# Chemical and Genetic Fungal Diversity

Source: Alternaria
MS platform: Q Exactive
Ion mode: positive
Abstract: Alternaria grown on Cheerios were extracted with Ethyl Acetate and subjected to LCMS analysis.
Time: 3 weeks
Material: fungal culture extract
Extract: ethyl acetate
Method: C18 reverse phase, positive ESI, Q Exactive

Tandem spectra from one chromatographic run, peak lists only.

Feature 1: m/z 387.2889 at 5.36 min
mz,RelativeIntensity [%]
81.070,83.06
95.085,98.39
107.085,54.35
109.101,67.77
121.101,49.85
123.117,76.71
135.117,48.07
149.132,49.46
369.279,100.00
387.291,76.76

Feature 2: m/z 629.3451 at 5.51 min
mz,RelativeIntensity [%]
177.088,93.12
178.092,3.38
207.098,100.00
208.102,4.45
253.140,5.73
269.135,4.14
283.151,68.70
284.154,4.60
301.161,13.26
315.177,3.20

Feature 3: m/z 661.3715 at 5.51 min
mz,RelativeIntensity [%]
163.072,4.69
177.088,86.38
207.098,100.00
208.102,4.80
253.140,5.93
269.135,4.24
283.151,72.85
284.154,4.78
301.161,15.33
315.177,7.67

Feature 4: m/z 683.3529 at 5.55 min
mz,RelativeIntensity [%]
337.159,100.00
338.161,7.90
369.185,22.35
370.187,1.83
683.353,21.25

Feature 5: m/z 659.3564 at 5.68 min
mz,RelativeIntensity [%]
163.072,3.88
177.088,85.89
178.092,3.32
207.099,100.00
208.102,4.44
253.140,10.51
269.135,6.06
283.151,59.28
284.153,3.81
301.161,19.51

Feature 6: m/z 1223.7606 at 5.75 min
mz,RelativeIntensity [%]
360.225,2.35
588.372,2.13
602.388,1.27
616.365,100.00
617.368,16.67
630.380,56.79
631.384,10.01

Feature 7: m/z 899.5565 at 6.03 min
mz,RelativeIntensity [%]
437.192,19.89
438.196,3.31
450.329,1.70
467.275,2.29
484.265,7.31
485.284,19.17
486.224,3.38
486.289,2.87
871.558,3.32
899.554,100.00

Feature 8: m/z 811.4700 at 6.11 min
mz,RelativeIntensity [%]
62.982,5.90
133.023,1.64
321.179,70.61
322.182,7.95
339.189,1.80
362.205,1.72
365.168,100.00
366.172,12.56
811.470,1.25

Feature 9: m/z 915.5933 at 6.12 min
mz,RelativeIntensity [%]
469.291,100.00
470.294,14.77
487.302,1.75
510.317,10.98
511.320,1.92

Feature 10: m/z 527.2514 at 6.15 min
mz,RelativeIntensity [%]
80.948,100.00
81.070,1.07
197.080,1.66
469.292,5.44
485.273,13.48
486.221,1.05
486.283,5.25
527.252,84.57

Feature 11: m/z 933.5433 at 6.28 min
mz,RelativeIntensity [%]
86.096,2.70
104.992,63.18
407.254,100.00
408.258,13.93
429.236,59.67
430.240,7.93
448.281,14.14
489.257,73.39
490.261,12.11
915.620,3.02

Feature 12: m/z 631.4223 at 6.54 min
mz,RelativeIntensity [%]
317.178,47.73
318.181,3.88
335.188,100.00
336.192,9.27
353.199,18.77
358.204,37.79
359.207,3.76
376.215,9.30
399.232,3.11
595.403,6.33

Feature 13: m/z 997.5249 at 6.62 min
mz,RelativeIntensity [%]
177.088,7.96
207.099,8.92
261.107,8.97
337.159,28.98
413.211,14.11
651.328,100.00
652.330,13.90
683.353,59.86
684.355,8.53
997.523,34.50

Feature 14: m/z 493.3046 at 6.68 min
mz,RelativeIntensity [%]
135.080,1.30
177.088,1.38
236.089,11.35
257.187,4.06
380.218,1.11
434.265,8.20
435.269,1.35
451.264,2.31
452.276,100.00
453.279,16.00

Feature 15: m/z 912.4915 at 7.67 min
mz,RelativeIntensity [%]
412.156,15.61
430.167,6.10
468.271,100.00
474.258,4.50
484.213,16.63
501.217,8.53
502.224,10.17
525.240,6.13
841.442,9.52
912.492,12.27

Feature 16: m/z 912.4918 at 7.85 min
mz,RelativeIntensity [%]
410.140,21.47
412.156,85.06
430.167,29.30
484.213,100.00
501.217,35.50
502.224,62.79
525.240,34.40
697.311,21.39
841.441,54.98
912.493,70.56

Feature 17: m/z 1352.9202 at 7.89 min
mz,RelativeIntensity [%]
100.112,25.17
196.133,39.43
200.164,14.99
210.148,100.00
214.143,24.37
228.159,44.51
328.211,13.62
541.347,14.73
668.446,93.07
669.450,12.07

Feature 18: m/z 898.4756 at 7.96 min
mz,RelativeIntensity [%]
215.052,9.69
398.141,10.34
412.157,9.78
460.242,100.00
461.246,38.18
470.198,11.71
484.214,10.19
488.207,8.23
827.427,13.33
898.479,17.15

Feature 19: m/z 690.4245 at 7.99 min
mz,RelativeIntensity [%]
86.096,2.30
184.073,28.64
210.148,1.52
232.130,2.41
307.263,3.43
336.178,5.44
350.193,10.41
563.329,3.67
577.346,1.83
690.427,100.00

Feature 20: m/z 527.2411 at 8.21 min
mz,RelativeIntensity [%]
287.029,100.00
296.065,24.82
412.141,22.63
413.149,50.49
414.157,29.88
415.164,86.28
448.199,20.91
456.191,28.44
486.215,46.02
504.225,30.66

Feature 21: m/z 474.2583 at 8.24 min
mz,RelativeIntensity [%]
62.982,7.54
173.006,4.36
190.084,6.53
229.068,24.08
241.068,6.70
273.058,20.83
404.216,3.92
430.232,5.03
456.248,6.67
474.258,100.00

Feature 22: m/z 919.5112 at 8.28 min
mz,RelativeIntensity [%]
415.143,27.91
416.150,35.45
417.154,31.45
470.199,25.95
471.203,33.81
489.213,31.57
847.442,25.29
900.489,76.07
901.488,71.19
919.504,100.00

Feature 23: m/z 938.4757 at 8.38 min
mz,RelativeIntensity [%]
236.089,53.03
309.011,31.30
380.219,36.16
434.265,15.81
435.130,35.60
436.133,15.73
437.146,39.48
438.149,15.37
509.203,21.88
938.484,100.00

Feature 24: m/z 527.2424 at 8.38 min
mz,RelativeIntensity [%]
287.029,100.00
296.065,29.83
413.149,56.59
414.156,27.29
415.164,98.68
448.198,26.56
456.192,31.98
486.214,46.92
504.224,31.45
527.240,36.06

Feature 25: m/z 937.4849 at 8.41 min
mz,RelativeIntensity [%]
236.089,31.84
309.011,20.48
380.219,23.45
434.265,8.44
435.130,25.73
436.133,6.12
437.146,30.20
509.203,15.98
526.207,6.32
937.482,100.00

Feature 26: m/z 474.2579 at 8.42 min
mz,RelativeIntensity [%]
62.982,7.39
173.006,3.85
190.083,5.41
229.068,20.61
241.068,7.12
273.058,17.79
404.216,3.74
430.232,4.91
456.247,5.92
474.258,100.00

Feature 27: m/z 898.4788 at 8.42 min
mz,RelativeIntensity [%]
398.141,54.59
412.158,49.00
470.198,64.75
484.214,56.98
486.255,52.73
488.207,42.46
502.224,39.11
509.270,34.35
827.427,75.93
898.482,100.00

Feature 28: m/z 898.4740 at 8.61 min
mz,RelativeIntensity [%]
398.141,62.30
412.158,59.18
470.198,73.00
484.214,66.85
487.201,30.62
488.208,46.04
502.224,42.02
511.225,32.06
827.427,88.53
898.475,100.00

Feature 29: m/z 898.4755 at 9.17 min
mz,RelativeIntensity [%]
398.140,69.14
412.157,63.67
470.197,72.85
484.214,69.09
487.201,31.88
488.208,51.46
502.224,43.16
827.427,85.06
855.457,31.40
898.475,100.00

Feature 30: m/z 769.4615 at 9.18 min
mz,RelativeIntensity [%]
299.197,82.71
300.201,9.17
325.177,2.06
340.224,3.93
343.187,100.00
344.190,12.45
449.265,2.36
769.463,8.11

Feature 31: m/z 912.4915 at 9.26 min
mz,RelativeIntensity [%]
410.140,24.21
412.156,92.87
430.167,31.88
484.213,100.00
501.216,36.69
502.224,69.09
525.240,22.20
841.441,56.15
869.473,19.75
912.491,65.23

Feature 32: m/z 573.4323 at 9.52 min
mz,RelativeIntensity [%]
177.088,100.00
178.092,3.46
193.119,2.98
207.099,61.33
253.140,14.93
270.279,5.68
283.151,20.91
301.161,3.21
329.193,9.50
465.354,6.69

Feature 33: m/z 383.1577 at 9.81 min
mz,RelativeIntensity [%]
134.096,21.59
249.065,46.90
250.069,11.04
323.117,19.77
340.356,9.44
341.360,100.00
342.363,15.13
351.112,20.10
352.115,8.26
383.157,47.19

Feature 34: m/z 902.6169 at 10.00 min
mz,RelativeIntensity [%]
283.096,45.90
311.091,47.24
329.101,57.23
375.106,82.96
385.164,64.36
431.169,56.01
459.239,45.51
487.231,76.71
505.244,49.49
561.304,100.00

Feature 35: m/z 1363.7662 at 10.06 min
mz,RelativeIntensity [%]
412.156,24.17
484.213,33.30
502.224,23.23
525.240,16.87
697.312,12.79
769.384,14.55
841.441,21.63
912.491,18.95
935.482,10.14
1363.765,100.00

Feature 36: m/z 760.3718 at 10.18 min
mz,RelativeIntensity [%]
86.096,9.09
184.073,100.00
214.107,5.45
334.109,5.76
433.214,5.48
529.199,17.80
545.194,7.92
671.313,14.75
689.322,17.41
760.372,43.60

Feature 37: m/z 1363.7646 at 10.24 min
mz,RelativeIntensity [%]
412.156,23.08
484.213,26.34
502.224,19.54
525.241,14.89
697.312,11.84
769.384,11.76
841.441,18.82
869.472,9.37
912.491,17.29
1363.766,100.00

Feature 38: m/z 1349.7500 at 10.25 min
mz,RelativeIntensity [%]
412.156,16.11
470.198,7.68
484.213,19.54
502.224,13.64
525.240,9.11
755.368,7.47
827.428,12.02
841.442,7.28
898.476,6.98
1349.751,100.00

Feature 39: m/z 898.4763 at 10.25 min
mz,RelativeIntensity [%]
398.141,64.01
412.158,56.59
470.198,72.07
484.214,67.72
488.208,42.94
502.224,40.45
511.224,35.18
827.427,89.31
855.457,31.47
898.476,100.00

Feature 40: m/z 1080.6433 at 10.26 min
mz,RelativeIntensity [%]
419.174,29.30
433.190,17.19
472.263,42.85
579.299,78.12
580.302,11.30
633.346,28.69
651.356,100.00
652.360,14.97
865.527,40.67
883.537,44.02

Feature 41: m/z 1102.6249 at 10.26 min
mz,RelativeIntensity [%]
454.252,8.51
472.263,38.09
579.299,28.20
651.356,17.07
739.423,20.39
811.480,45.63
812.485,12.20
883.537,79.10
884.540,22.49
1102.624,100.00

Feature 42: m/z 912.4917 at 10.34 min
mz,RelativeIntensity [%]
412.156,83.74
430.167,31.93
484.213,100.00
501.216,51.03
502.224,77.34
525.240,27.78
697.312,23.33
841.441,75.83
869.473,28.32
912.492,92.58

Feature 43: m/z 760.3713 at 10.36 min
mz,RelativeIntensity [%]
86.096,7.97
184.073,100.00
529.198,17.65
545.196,8.45
671.312,19.17
672.320,6.26
689.321,16.69
690.324,5.91
712.337,5.18
760.372,52.73

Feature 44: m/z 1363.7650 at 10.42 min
mz,RelativeIntensity [%]
412.156,23.29
430.166,9.41
484.213,29.22
502.224,21.00
525.240,14.55
697.311,11.50
769.384,14.04
841.441,21.40
912.491,17.14
1363.765,100.00

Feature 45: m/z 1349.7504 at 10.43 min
mz,RelativeIntensity [%]
412.157,12.89
470.198,7.10
484.213,16.49
502.224,12.62
525.240,9.12
755.368,6.73
827.427,11.91
841.440,7.18
898.475,9.94
1349.751,100.00

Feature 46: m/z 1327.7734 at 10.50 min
mz,RelativeIntensity [%]
412.156,36.45
470.198,24.13
484.214,44.95
501.217,26.27
502.225,31.20
525.240,20.15
827.427,37.65
841.442,21.14
898.476,100.00
912.491,53.61

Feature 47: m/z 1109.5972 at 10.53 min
mz,RelativeIntensity [%]
412.156,71.73
430.167,43.58
465.131,92.04
483.206,31.76
484.213,42.21
501.217,100.00
609.259,95.95
680.309,93.70
894.481,72.85
912.491,58.25

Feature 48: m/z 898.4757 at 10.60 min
mz,RelativeIntensity [%]
398.140,61.67
412.158,55.96
470.198,71.88
484.214,68.99
488.208,48.00
502.224,45.24
511.225,37.65
525.240,35.38
827.426,84.03
898.476,100.00

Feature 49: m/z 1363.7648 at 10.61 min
mz,RelativeIntensity [%]
412.156,23.89
484.213,28.52
502.224,20.10
525.240,14.77
697.311,11.10
769.384,13.48
841.441,22.85
912.492,19.84
935.482,9.23
1363.766,100.00

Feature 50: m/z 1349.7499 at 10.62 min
mz,RelativeIntensity [%]
412.156,15.45
470.197,8.54
484.213,20.45
502.224,14.79
525.240,10.06
683.296,8.09
755.368,7.54
827.427,13.13
898.475,10.46
1349.750,100.00

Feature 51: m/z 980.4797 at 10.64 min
mz,RelativeIntensity [%]
306.279,29.57
412.156,49.17
484.213,59.77
501.216,22.05
502.224,37.52
525.240,26.46
841.442,43.26
912.492,100.00
913.497,35.86
980.483,29.49

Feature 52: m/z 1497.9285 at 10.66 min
mz,RelativeIntensity [%]
412.156,36.55
484.213,42.14
501.216,16.52
502.224,27.25
525.240,18.44
697.311,12.50
841.441,36.91
842.444,21.14
912.492,100.00
913.494,64.31

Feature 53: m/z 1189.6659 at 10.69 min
mz,RelativeIntensity [%]
529.198,11.69
545.194,6.31
570.225,4.86
671.312,24.01
672.316,5.36
689.321,19.89
712.338,5.98
742.361,18.19
760.371,100.00
761.374,22.94

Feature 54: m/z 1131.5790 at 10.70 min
mz,RelativeIntensity [%]
412.156,42.41
465.130,17.20
484.213,45.41
502.223,31.84
525.240,22.41
769.382,17.70
841.442,38.87
912.492,100.00
913.493,30.18
1131.577,85.25

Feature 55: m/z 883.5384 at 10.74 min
mz,RelativeIntensity [%]
400.205,11.07
418.216,11.61
454.252,19.21
472.263,78.12
473.266,11.65
579.299,21.68
739.423,19.52
811.480,50.98
812.484,17.81
883.538,100.00

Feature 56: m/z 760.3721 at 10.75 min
mz,RelativeIntensity [%]
184.073,97.12
236.149,11.56
433.213,9.58
498.379,10.99
529.199,26.59
545.192,13.45
671.313,24.13
672.314,10.10
689.322,27.15
760.372,100.00

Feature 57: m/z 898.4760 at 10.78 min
mz,RelativeIntensity [%]
398.141,81.10
412.157,76.42
470.198,84.72
484.214,79.69
488.208,53.66
502.224,44.92
511.225,40.41
683.296,36.91
827.427,88.33
898.476,100.00

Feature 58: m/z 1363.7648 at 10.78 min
mz,RelativeIntensity [%]
412.156,29.10
484.213,32.74
502.224,21.78
525.240,14.97
697.312,11.35
769.384,13.43
841.441,21.22
912.492,19.87
935.481,9.97
1363.766,100.00

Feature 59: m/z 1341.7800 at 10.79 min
mz,RelativeIntensity [%]
412.156,31.76
484.213,36.47
501.216,15.42
502.224,24.78
525.240,17.81
697.311,14.20
769.384,18.54
841.441,46.22
912.492,100.00
913.496,30.76

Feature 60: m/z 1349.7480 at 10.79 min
mz,RelativeIntensity [%]
412.157,10.64
470.198,6.41
484.214,13.98
502.224,10.72
525.241,7.33
683.296,5.49
827.427,9.91
898.476,9.43
912.492,6.65
1349.751,100.00
